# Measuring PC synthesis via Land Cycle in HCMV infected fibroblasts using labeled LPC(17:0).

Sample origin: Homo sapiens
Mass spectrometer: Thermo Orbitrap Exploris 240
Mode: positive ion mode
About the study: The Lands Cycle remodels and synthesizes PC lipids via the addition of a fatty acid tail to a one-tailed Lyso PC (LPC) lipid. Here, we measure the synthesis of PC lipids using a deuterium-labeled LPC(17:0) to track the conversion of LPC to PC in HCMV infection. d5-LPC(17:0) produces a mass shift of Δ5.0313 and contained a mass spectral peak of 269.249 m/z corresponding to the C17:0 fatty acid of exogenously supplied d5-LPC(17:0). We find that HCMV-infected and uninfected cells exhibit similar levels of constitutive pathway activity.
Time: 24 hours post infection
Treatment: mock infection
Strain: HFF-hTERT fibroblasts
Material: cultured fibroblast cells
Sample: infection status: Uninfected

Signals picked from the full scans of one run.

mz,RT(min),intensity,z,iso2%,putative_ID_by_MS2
605.5500,7.89,1.5e6,1,-,C39H73O4+
1492.1313,7.89,7.7e5,1,-,
1514.1131,7.89,6.8e5,1,109,
785.6520,7.90,9.4e6,1,12,C45H90N2O6P+
744.5895,7.90,8.6e6,1,-,
768.5503,7.90,8.5e6,1,-,
790.5324,7.90,1.6e6,1,9,
800.6152,7.92,6.9e6,1,13,C45H86NO8P [M+H]+
662.6078,7.92,2.1e6,1,11,C42H80NO4+
796.5837,7.93,3.6e6,1,-,
972.7331,7.93,3.2e6,1,18,Hex2Cer 42:2;O2; C54H101NO13 [M+H]+
994.7149,7.93,2.1e6,1,24,
807.6338,7.93,9.4e5,1,-,
862.6307,7.94,1.5e6,1,-,C50H89NO8P+
815.6244,7.94,1.2e6,1,-,
818.5659,7.94,8.9e5,1,-,
762.6001,7.96,2.6e7,1,12,C42H84NO8P [M+H]+
770.6051,7.96,3.4e6,1,-,
778.5737,7.96,2.6e6,1,12,
800.5555,7.96,1.0e6,1,-,
812.6153,7.97,4.3e7,1,14,C46H86NO8P [M+H]+
746.6054,7.97,1.2e7,1,12,
833.6494,8.00,2.4e6,1,15,C47H91N2NaO6P+
811.6675,8.01,2.0e7,1,14,C47H92N2O6P+
773.6239,8.01,1.6e6,-,-,
616.5327,8.01,8.0e5,-,-,
796.6204,8.02,4.2e6,1,15,
826.5708,8.02,8.5e5,-,-,
878.5843,8.04,1.7e6,1,16,
811.0991,8.04,7.9e5,-,-,
788.6150,8.05,2.3e8,1,13,
838.6307,8.05,7.6e6,1,16,
772.6210,8.05,3.5e6,-,-,C44H87NO7P+
772.5843,8.05,2.6e6,1,-,
776.5559,8.05,1.2e6,1,-,C43H80NNaO7P+
794.5660,8.05,1.1e6,-,-,C43H82NNaO8P+
868.5554,8.05,8.1e5,1,33,
754.5737,8.06,3.1e6,1,15,C43H81NO7P+
895.5743,8.06,8.7e5,1,-,
684.2022,8.08,2.6e6,1,33,
1136.8018,8.09,9.6e6,1,23,
1158.7836,8.09,6.9e6,1,26,
862.5704,8.09,6.4e5,1,-,
799.6675,8.10,5.2e6,1,-,C46H92N2O6P+
776.6169,8.13,8.5e5,1,-,
821.6498,8.13,6.5e5,1,-,
764.5732,8.14,2.5e7,1,12,
815.6344,8.14,9.2e6,-,-,
750.5575,8.14,7.4e6,1,-,
722.5265,8.14,2.9e6,1,-,
780.5893,8.14,1.2e6,1,-,C45H83NO7P+
707.4905,8.14,1.2e6,1,-,
1162.8184,8.14,1.2e6,1,-,
1342.9270,8.14,1.1e6,1,49,
762.5579,8.14,8.6e5,1,-,
801.6737,8.14,7.6e5,-,-,
1184.8002,8.14,7.0e5,1,22,
663.4532,8.16,5.2e7,1,10,
680.4795,8.16,9.8e6,1,12,
685.4348,8.16,4.1e6,1,12,
736.5420,8.16,1.0e6,1,-,
660.5922,8.16,9.1e5,1,-,C42H78NO4+
607.3909,8.16,8.5e5,1,-,
701.4086,8.16,8.0e5,1,-,
784.6654,8.17,2.2e6,1,17,
806.6469,8.17,1.8e6,1,19,
826.6311,8.17,1.5e6,1,20,C47H89NO8P+
814.6312,8.19,1.8e7,-,-,C46H88NO8P [M+H]+
565.5664,8.19,6.0e6,1,9,C36H73N2O2+
730.5739,8.19,3.7e6,1,10,C41H81NO7P+
816.6375,8.19,2.7e6,1,-,
752.5546,8.19,1.2e6,1,-,
666.6865,8.19,1.1e6,1,-,
832.6625,8.23,5.4e6,1,14,
810.6807,8.23,4.6e6,1,14,
798.5997,8.23,3.4e6,1,-,C45H85NO8P+
792.6698,8.23,1.0e6,1,14,
820.5814,8.24,1.2e6,1,12,C45H84NNaO8P+
864.6463,8.25,1.0e6,1,-,C50H91NO8P+
803.6345,8.28,8.6e5,1,-,
756.5896,8.28,7.2e5,1,-,
974.7489,8.31,2.3e6,1,16,Hex2Cer 42:1;O2; C54H103NO13 [M+H]+
996.7309,8.31,1.7e6,1,20,
809.6499,8.31,1.5e6,1,-,
787.6679,8.32,1.1e7,1,13,
802.6312,8.32,1.8e6,-,-,PC 37:1; C45H88NO8P [M+H]+
813.6832,8.35,6.7e7,1,14,C47H93N2O6P [M+H]+
614.5350,8.35,2.7e7,1,8,
698.6287,8.35,1.9e7,1,11,
835.6652,8.35,8.3e6,1,15,
425.3625,8.35,8.0e6,1,3,C26H49O4+
619.4904,8.35,7.9e6,1,8,
453.3938,8.35,6.1e6,1,5,C28H53O4+
397.3312,8.35,3.8e6,1,3,C24H45O4+
684.6131,8.35,3.6e6,1,13,
656.5820,8.35,2.7e6,1,9,
635.4643,8.35,1.5e6,1,-,
696.6130,8.35,8.9e5,1,-,
641.5458,8.35,6.9e5,1,-,
903.6522,8.37,1.0e6,1,19,
